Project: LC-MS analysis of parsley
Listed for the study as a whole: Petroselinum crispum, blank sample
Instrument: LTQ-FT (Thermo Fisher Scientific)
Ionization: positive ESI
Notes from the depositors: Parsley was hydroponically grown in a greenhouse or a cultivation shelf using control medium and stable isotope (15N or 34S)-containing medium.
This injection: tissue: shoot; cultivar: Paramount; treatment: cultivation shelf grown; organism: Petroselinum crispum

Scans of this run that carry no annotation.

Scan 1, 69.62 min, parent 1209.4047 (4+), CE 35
strong (>30%): 1261.4707 1426.6260 1476.1293
medium (5-30%): 1054.7314 1163.2773 1255.1394 1427.2559 1463.8750 1470.3033 1666.4382

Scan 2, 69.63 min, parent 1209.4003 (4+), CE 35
strong (>30%): 1116.6204 1293.5133 1355.8765 1393.1949 1404.4133 1476.0101
medium (5-30%): 557.7018 1265.0636 1421.0085 1421.8763

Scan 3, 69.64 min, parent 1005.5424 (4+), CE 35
strong (>30%): 843.4834 929.4246 987.0532 1080.2263 1130.0835 1369.5365
medium (5-30%): 842.5784 919.3691 959.9402 1249.5964

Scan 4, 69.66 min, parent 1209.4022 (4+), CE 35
strong (>30%): 1261.1095 1393.2682 1427.0840 1469.8607 1476.0336
medium (5-30%): 1102.6270 1168.0222 1355.4100 1356.2083 1420.7831

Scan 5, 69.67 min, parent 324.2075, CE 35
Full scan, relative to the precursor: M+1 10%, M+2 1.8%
strong (>30%): 268.1786
weak (<5%): 99.9662 212.1637 306.2537

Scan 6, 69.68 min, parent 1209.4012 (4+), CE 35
strong (>30%): 1256.9492 1261.2633 1475.8900
medium (5-30%): 544.2442 1074.6951 1102.7275 1190.8607 1393.0980 1450.8657 1676.2198

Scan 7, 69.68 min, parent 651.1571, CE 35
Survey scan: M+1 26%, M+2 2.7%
strong (>30%): 271.0998 519.1616 520.2123
medium (5-30%): 272.1251 433.2313 565.2067
weak (<5%): 475.2217 566.1239 633.3419

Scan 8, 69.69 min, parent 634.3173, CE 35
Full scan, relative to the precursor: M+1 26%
strong (>30%): 359.1769 360.2926 505.2753 506.3234
medium (5-30%): 313.1282 385.3277 402.1680 488.2327 560.4954 617.4609

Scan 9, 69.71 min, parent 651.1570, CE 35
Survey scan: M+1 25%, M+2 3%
strong (>30%): 271.0752 519.1738
medium (5-30%): 272.1522 520.2254
weak (<5%): 433.1080 475.2621 565.1832 566.2802 633.3408

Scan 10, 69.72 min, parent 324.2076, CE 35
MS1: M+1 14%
strong (>30%): 268.2302
weak (<5%): 100.0027 212.1028 306.3045

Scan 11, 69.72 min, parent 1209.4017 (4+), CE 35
strong (>30%): 1261.4011 1426.9183 1470.0673 1476.0824
medium (5-30%): 410.2098 1162.9963 1191.6948 1355.5707 1392.9376 1393.5856

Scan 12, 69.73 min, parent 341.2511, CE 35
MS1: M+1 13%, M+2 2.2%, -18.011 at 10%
strong (>30%): 323.3412
medium (5-30%): 247.2432
weak (<5%): 109.0323 121.0355 134.9720 149.1647 161.0498 283.1591 299.3106 305.2828

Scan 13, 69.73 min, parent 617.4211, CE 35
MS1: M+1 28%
strong (>30%): 525.3813 599.5607
medium (5-30%): 221.1314
weak (<5%): 285.1182 431.3648 507.4739 525.9927 563.6115 581.9052 608.2534

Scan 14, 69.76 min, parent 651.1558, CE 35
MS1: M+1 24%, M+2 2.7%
strong (>30%): 271.1009 519.1776
medium (5-30%): 272.0921 520.2010 565.1919
weak (<5%): 403.3101 433.1420 475.1503 566.1333 633.8491

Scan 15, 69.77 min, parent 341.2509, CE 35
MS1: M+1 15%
strong (>30%): 323.2689
medium (5-30%): 247.2849
weak (<5%): 109.0848 135.1567 149.1138 161.1064 189.0786 283.2748 299.2819 305.3654

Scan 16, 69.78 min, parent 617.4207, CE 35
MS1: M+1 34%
strong (>30%): 525.5117 599.3978
medium (5-30%): 221.1700 581.3591
weak (<5%): 183.1564 233.0624 261.2567 391.3671 459.6750 564.0023

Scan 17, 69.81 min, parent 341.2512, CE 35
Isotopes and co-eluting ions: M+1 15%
strong (>30%): 323.2782
medium (5-30%): 247.2294 283.2151
weak (<5%): 109.0165 120.9534 135.0665 149.0961 161.0501 299.1589 305.2390

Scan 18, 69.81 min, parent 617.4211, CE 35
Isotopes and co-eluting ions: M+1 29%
strong (>30%): 525.4514 599.4119
medium (5-30%): 197.2038 221.1356 526.1972 571.1841 581.4511
weak (<5%): 233.2466 251.1711 380.2223

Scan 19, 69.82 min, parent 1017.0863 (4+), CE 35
strong (>30%): 708.0017 726.3744 855.4635 913.9213 952.0856 980.0544 981.3867 1119.9371 1268.7593 1371.5336

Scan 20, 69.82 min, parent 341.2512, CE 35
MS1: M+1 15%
strong (>30%): 325.1803

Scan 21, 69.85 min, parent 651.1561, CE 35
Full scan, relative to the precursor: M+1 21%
strong (>30%): 271.0635 519.2310
medium (5-30%): 565.0914
weak (<5%): 403.2319 433.1013 475.1413

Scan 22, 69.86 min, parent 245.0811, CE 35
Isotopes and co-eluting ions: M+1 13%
strong (>30%): 188.9609
weak (<5%): 207.0439

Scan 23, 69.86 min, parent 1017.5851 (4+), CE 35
strong (>30%): 855.2711 1063.5100 1268.3815
medium (5-30%): 819.2502 853.8754 903.5863 913.8312 1000.3129 1277.3354 1289.3384

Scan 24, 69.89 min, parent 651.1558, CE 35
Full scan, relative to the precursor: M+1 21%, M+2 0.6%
strong (>30%): 271.0862 519.1407
medium (5-30%): 433.0981 565.1700
weak (<5%): 403.2974 475.2495

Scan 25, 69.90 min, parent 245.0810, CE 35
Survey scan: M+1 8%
strong (>30%): 188.9273
weak (<5%): 207.0144

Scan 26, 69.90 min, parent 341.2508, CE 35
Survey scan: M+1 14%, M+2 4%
strong (>30%): 325.2680
weak (<5%): 307.2391

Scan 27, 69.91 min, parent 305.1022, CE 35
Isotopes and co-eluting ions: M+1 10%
strong (>30%): 202.9760
weak (<5%): 287.2511

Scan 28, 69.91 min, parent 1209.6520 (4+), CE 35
strong (>30%): 382.3724 621.6894 836.8739 920.9060 1067.8394 1113.1261
medium (5-30%): 513.4720 884.5438 1177.9253

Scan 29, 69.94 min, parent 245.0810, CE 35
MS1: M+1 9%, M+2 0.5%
strong (>30%): 188.9727
weak (<5%): 206.9614

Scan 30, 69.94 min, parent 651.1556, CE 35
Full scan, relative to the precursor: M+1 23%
strong (>30%): 271.1476 519.1899
medium (5-30%): 433.1790 565.1110
weak (<5%): 475.2088 633.3746

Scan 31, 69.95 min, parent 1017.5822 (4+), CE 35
strong (>30%): 686.9049 855.1095 952.4381 970.7349 981.8591 1000.0771 1008.6853 1063.7527 1201.0010 1247.3677

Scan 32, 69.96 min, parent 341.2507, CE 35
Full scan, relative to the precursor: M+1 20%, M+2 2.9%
strong (>30%): 325.2841
weak (<5%): 307.2889

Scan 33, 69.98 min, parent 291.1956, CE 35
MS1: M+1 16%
strong (>30%): 197.1440 207.1731 273.2851
medium (5-30%): 135.1017 151.0780 161.0889 179.1139 189.1503 233.1719 255.2530

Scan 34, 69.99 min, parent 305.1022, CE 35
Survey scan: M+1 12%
strong (>30%): 202.9772
weak (<5%): 287.3053

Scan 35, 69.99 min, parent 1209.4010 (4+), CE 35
strong (>30%): 1476.1310
medium (5-30%): 410.2292 1054.4121 1255.3899 1261.2761 1355.5746 1393.6354 1427.2631 1464.7097 1470.4164

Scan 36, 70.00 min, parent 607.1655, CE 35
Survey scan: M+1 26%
strong (>30%): 271.1574 475.1661
weak (<5%): 403.2028 509.0530 561.5952 584.3028 588.7294 589.4452 597.8580

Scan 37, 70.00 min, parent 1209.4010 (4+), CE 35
strong (>30%): 917.3656 1035.8004 1046.2195 1146.1169 1172.6511 1190.7415 1191.4160

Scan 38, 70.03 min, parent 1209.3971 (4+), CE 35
strong (>30%): 1054.6627 1163.2192 1261.5862 1393.0048
medium (5-30%): 359.6284 956.9420 1166.1249 1183.7356 1419.7152 1463.5175

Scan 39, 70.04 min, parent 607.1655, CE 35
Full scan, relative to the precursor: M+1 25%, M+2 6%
strong (>30%): 271.1293 475.1276
weak (<5%): 403.2313 570.4539 588.3181 589.3669

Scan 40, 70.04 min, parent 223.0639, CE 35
strong (>30%): 207.0079
medium (5-30%): 209.0137

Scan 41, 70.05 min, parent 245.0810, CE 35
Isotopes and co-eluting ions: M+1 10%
strong (>30%): 188.9805 190.0189
weak (<5%): 206.9928

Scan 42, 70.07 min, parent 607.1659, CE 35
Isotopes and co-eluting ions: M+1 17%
strong (>30%): 271.1141 475.2097
medium (5-30%): 588.6646
weak (<5%): 403.2404 589.4711 598.7215

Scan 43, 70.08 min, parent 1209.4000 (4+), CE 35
strong (>30%): 1393.4908 1427.0221 1476.0983
medium (5-30%): 760.4894 1071.0446 1103.2419 1163.2148 1261.3392 1355.5240 1469.9603

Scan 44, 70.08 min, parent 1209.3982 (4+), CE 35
strong (>30%): 461.5114 1029.4797 1191.2349 1255.1001 1278.1260 1399.3436 1404.6368 1426.9257 1469.8323 1757.1678

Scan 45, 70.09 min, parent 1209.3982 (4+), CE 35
strong (>30%): 1261.2605 1393.4945 1427.1603 1470.0732 1476.2991
medium (5-30%): 1054.3887 1102.6649 1163.2976 1355.7297 1464.2854

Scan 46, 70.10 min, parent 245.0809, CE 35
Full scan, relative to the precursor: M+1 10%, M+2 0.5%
strong (>30%): 188.9782
medium (5-30%): 189.9645
weak (<5%): 207.0781

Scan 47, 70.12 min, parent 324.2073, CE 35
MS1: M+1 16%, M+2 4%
strong (>30%): 268.1182
weak (<5%): 212.1392

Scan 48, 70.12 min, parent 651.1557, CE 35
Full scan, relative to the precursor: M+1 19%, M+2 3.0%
strong (>30%): 271.1748 272.1872 519.1541 520.1570
medium (5-30%): 433.1801 566.3024 633.5139
weak (<5%): 403.1393 475.1812 565.1274

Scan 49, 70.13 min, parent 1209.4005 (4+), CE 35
strong (>30%): 1393.3575 1475.9999
medium (5-30%): 658.3018 1047.5415 1054.6017 1115.4551 1261.2952 1426.8615 1551.7480 1801.0997

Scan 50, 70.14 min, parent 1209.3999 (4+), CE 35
strong (>30%): 1427.1267 1476.3312
medium (5-30%): 1054.6835 1261.3608 1356.0370 1393.4503 1464.5765 1469.8956 1470.5852 1475.7235

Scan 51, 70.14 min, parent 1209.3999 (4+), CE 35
strong (>30%): 1062.6193 1232.6407 1261.0750 1475.9089 1507.4580 1876.9581 1891.0476
medium (5-30%): 1005.3468 1037.5544 1256.2622

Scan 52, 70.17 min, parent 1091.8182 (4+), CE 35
strong (>30%): 1058.9562 1191.9103
medium (5-30%): 929.6052 1105.2461 1142.9719 1313.6121 1405.7875 1466.5442 1572.2322 1778.9103

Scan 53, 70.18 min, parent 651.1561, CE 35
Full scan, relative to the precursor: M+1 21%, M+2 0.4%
strong (>30%): 271.0681 272.1543 519.1443
medium (5-30%): 434.1955 520.2538 565.1895 633.3866
weak (<5%): 433.0704 475.3963 634.2424

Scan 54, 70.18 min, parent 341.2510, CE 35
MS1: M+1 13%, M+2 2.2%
strong (>30%): 323.2853
medium (5-30%): 247.1489 295.1266
weak (<5%): 109.0417 135.0294 149.0951 160.8471 231.2044 305.3734

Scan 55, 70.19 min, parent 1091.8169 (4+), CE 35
strong (>30%): 1059.0604 1143.1063 1192.0403 1221.1991 1313.4192 1362.5192
medium (5-30%): 1105.4333 1336.3214 1393.2642 1411.6832

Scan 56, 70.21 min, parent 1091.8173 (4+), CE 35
strong (>30%): 1022.0172 1058.7965 1142.7449 1362.4332 1392.8826
medium (5-30%): 1072.3489 1105.2646 1221.1333 1313.5338 1607.8467

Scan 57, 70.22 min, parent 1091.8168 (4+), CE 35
strong (>30%): 1059.0199 1105.3108 1143.0804 1192.2354 1221.1724 1362.5865 1411.6442
medium (5-30%): 1022.1913 1313.5837 1392.7792

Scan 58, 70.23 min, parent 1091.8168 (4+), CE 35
strong (>30%): 929.5500 1004.4452 1058.6892 1607.6554
medium (5-30%): 659.5487 1022.0630 1055.1246 1220.8167 1279.6318 1507.7543

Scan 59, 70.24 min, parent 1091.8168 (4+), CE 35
strong (>30%): 1059.0990 1143.1753 1362.7360 1393.2421
medium (5-30%): 1022.3281 1105.3989 1192.5571 1221.3455 1313.8245 1411.8138

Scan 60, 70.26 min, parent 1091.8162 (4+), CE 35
strong (>30%): 1058.8652 1143.1016 1192.0520 1362.5227 1392.7526
medium (5-30%): 1022.0839 1105.1772 1221.0386 1313.5929 1411.3578

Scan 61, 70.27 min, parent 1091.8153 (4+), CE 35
strong (>30%): 1059.1096 1143.2202 1221.1567 1313.6572 1362.5999 1392.9689
medium (5-30%): 1022.1134 1105.3563 1192.2053 1411.7332

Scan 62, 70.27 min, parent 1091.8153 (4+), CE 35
strong (>30%): 1055.0378 1058.7583 1073.7544 1143.0835 1192.0319 1221.0369 1372.5975 1392.9039
medium (5-30%): 1362.2106 1411.0724

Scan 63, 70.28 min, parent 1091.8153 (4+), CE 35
strong (>30%): 1059.0900 1143.2684 1221.2180 1362.7448
medium (5-30%): 1022.4243 1105.6162 1192.2769 1313.7422 1393.3489 1411.8536

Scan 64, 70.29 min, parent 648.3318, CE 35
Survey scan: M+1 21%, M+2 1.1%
strong (>30%): 373.2158 519.3589
medium (5-30%): 223.1190 315.1559 341.3850 399.3107 416.2993 502.2725 573.3004 630.5250

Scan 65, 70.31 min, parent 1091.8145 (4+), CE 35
strong (>30%): 929.3495 1058.9165 1070.4520 1313.3964
medium (5-30%): 767.8414 788.8184 791.1998 952.3844 1105.3761 1221.0703

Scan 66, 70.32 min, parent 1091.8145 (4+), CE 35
strong (>30%): 1059.0907 1143.2429 1362.7794
medium (5-30%): 1022.3667 1192.4146 1221.4640 1313.5994 1314.2255 1393.3490 1411.8173

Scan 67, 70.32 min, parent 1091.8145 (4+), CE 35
strong (>30%): 515.4141 767.6674 809.6595 929.7466 1035.4486 1055.2593 1073.5837 1220.4240
medium (5-30%): 821.8462 1074.8646

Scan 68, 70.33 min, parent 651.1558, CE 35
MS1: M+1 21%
strong (>30%): 271.1785 519.2558
medium (5-30%): 565.2725
weak (<5%): 403.2000 433.1069 475.1724 501.2916 521.2583 633.2038

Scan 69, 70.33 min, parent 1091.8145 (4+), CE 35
strong (>30%): 1059.3282 1363.0331
medium (5-30%): 1022.5088 1105.9087 1143.4645 1192.3768 1221.5044 1314.0269 1393.1250 1411.9856

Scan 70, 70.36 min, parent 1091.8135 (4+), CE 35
strong (>30%): 445.4798 556.4747 625.7227 851.3938 929.5464 936.8915 1029.1777 1046.8604 1063.7263 1164.8884

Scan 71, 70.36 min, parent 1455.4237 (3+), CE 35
strong (>30%): 1336.2777 1392.8079 1693.7461
medium (5-30%): 1221.5229 1262.2064 1384.2981 1434.4257 1572.4701 1581.1794 1714.3273

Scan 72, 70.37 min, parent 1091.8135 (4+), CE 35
strong (>30%): 1059.3989 1143.5353 1314.1097 1363.2932
medium (5-30%): 1022.4396 1192.5527 1221.3110 1362.6219 1393.1102 1412.0492

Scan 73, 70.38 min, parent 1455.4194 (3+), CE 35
strong (>30%): 1392.7446 1580.7502
medium (5-30%): 955.0177 1279.8904 1327.7024 1336.3839 1384.0442 1393.4581 1411.8152 1693.6664

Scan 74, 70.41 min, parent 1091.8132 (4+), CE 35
strong (>30%): 782.0925 816.6869 893.5680 949.4279 1073.5549
medium (5-30%): 797.7606 843.6498 869.2332 1047.0962 1063.9294

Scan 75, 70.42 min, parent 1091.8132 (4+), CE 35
strong (>30%): 1059.4644 1362.9740
medium (5-30%): 1022.5349 1105.7302 1143.7166 1192.4376 1221.5580 1314.3793 1393.1239 1412.0850

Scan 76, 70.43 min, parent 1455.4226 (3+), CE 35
strong (>30%): 1336.4004 1392.8037 1580.6165
medium (5-30%): 954.9337 1051.2526 1168.1431 1279.4688 1657.5754 1714.4740 1806.6974

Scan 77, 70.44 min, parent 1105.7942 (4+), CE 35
strong (>30%): 1324.8868 1330.4894 1397.5074
medium (5-30%): 1068.1458 1072.6746 1088.1270 1324.1869 1368.5604 1391.3311 1391.9376

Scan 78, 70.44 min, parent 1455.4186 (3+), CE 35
strong (>30%): 1392.8944
medium (5-30%): 1036.0485 1138.2664 1223.2205 1279.6650 1336.3804 1383.9570 1580.8807 1581.8634 1693.6682

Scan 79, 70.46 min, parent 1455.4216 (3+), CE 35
strong (>30%): 1383.7812 1392.7998
medium (5-30%): 902.4098 1033.2593 1206.1566 1214.7927 1270.7617 1335.9985 1572.3334 1608.0856

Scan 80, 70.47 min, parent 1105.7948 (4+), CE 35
strong (>30%): 1324.8531 1330.5531 1391.5250 1396.9452 1397.7697
medium (5-30%): 1065.5719 1072.6335 1088.2295 1092.1650 1329.9199

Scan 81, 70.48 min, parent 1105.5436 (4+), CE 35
strong (>30%): 1324.4637 1330.2178 1391.6278 1397.3475
medium (5-30%): 1072.4683 1086.4136 1087.9780 1089.6331 1092.4509 1368.1664

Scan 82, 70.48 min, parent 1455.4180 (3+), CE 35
strong (>30%): 1392.7686 1580.7274
medium (5-30%): 1138.2744 1223.2505 1279.5964 1336.3352 1581.7889 1693.5260 1787.8195 1806.8173

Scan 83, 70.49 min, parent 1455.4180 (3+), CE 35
strong (>30%): 796.2822 1208.9631 1379.3091 1383.6388 1418.6658 1435.6121 1591.7483 1797.9559
medium (5-30%): 1051.6646 1657.4756

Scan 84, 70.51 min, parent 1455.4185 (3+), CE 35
strong (>30%): 940.7015 984.1157 1016.7463 1192.6375 1218.2029 1304.5941 1376.0813 1488.8783

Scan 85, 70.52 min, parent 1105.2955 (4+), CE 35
strong (>30%): 1324.6875 1330.4476 1397.5575
medium (5-30%): 1068.0532 1072.7874 1088.0322 1362.5217 1368.3347 1391.3273 1392.0515

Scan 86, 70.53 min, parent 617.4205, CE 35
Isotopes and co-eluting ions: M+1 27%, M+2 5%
strong (>30%): 525.3996 599.4308
medium (5-30%): 221.2221 225.0499 581.5287
weak (<5%): 197.1851 207.2239 364.2147 431.4710 507.3763

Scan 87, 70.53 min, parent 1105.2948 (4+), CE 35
strong (>30%): 1324.9902 1330.6528 1392.0879 1397.1439 1397.7579
medium (5-30%): 1065.9147 1072.7729 1092.7399 1324.2821 1353.3549

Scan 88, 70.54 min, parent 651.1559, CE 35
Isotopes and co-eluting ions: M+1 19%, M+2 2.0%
strong (>30%): 271.1415 519.1216
medium (5-30%): 565.2668
weak (<5%): 403.2114 433.1487 475.1939 607.1039

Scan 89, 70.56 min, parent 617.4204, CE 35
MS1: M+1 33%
strong (>30%): 525.4202 599.5020
medium (5-30%): 221.1913 225.1757 581.5518
weak (<5%): 207.1864 233.1485 299.1479 511.4532 559.4288

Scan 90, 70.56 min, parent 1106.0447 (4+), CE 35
strong (>30%): 1330.6205 1391.8070 1397.8120
medium (5-30%): 1068.1157 1072.5251 1087.0886 1324.4633 1325.2179 1368.0417 1397.0697

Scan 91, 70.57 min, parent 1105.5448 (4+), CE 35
strong (>30%): 1072.4349 1324.0865 1330.2885 1391.8950 1397.4994
medium (5-30%): 1324.8661 1353.3469 1368.1991 1385.4939 1391.2246

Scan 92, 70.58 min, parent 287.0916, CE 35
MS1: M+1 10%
strong (>30%): 202.9816
weak (<5%): 269.2366

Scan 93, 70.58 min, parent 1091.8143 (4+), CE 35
strong (>30%): 1022.8406 1059.4712 1314.2333 1363.2893 1412.3688
medium (5-30%): 1105.9508 1143.8877 1192.6675 1221.7073 1393.4948

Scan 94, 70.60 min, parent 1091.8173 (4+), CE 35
strong (>30%): 1021.8687 1058.8499 1105.1791 1143.0475 1221.0874 1313.4858 1362.4312 1392.8624 1411.3269
medium (5-30%): 1059.6104

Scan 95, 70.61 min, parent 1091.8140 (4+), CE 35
strong (>30%): 1058.9623 1143.1721 1192.1638 1362.6781 1411.5458
medium (5-30%): 1022.2537 1105.3013 1221.1610 1313.7373 1392.7964

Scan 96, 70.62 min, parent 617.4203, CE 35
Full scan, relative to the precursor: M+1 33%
strong (>30%): 525.4769 599.4337
medium (5-30%): 197.1178 221.1908 364.3258 581.5449
weak (<5%): 225.1273 287.3276 299.0945 459.4551

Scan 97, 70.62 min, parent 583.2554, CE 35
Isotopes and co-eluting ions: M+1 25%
strong (>30%): 402.2668
medium (5-30%): 304.2193 403.2892 510.3160 511.4152 539.4305 555.3431 565.3141 566.3785 568.3965

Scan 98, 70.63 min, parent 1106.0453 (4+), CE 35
strong (>30%): 1325.1271 1330.6550 1391.8586 1397.8234
medium (5-30%): 1072.6620 1089.8176 1092.2061 1092.9498 1362.8298 1397.0067

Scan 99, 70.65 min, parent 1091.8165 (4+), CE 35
strong (>30%): 1058.9171 1191.8923 1362.3199 1392.8354 1411.4703
medium (5-30%): 1048.4473 1105.2476 1142.8000 1221.0818 1313.4899

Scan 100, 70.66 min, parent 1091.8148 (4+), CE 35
strong (>30%): 977.2583 1027.8553 1047.5745 1058.7047 1074.0027 1105.3330 1143.0823 1192.2041 1313.4585 1392.8859
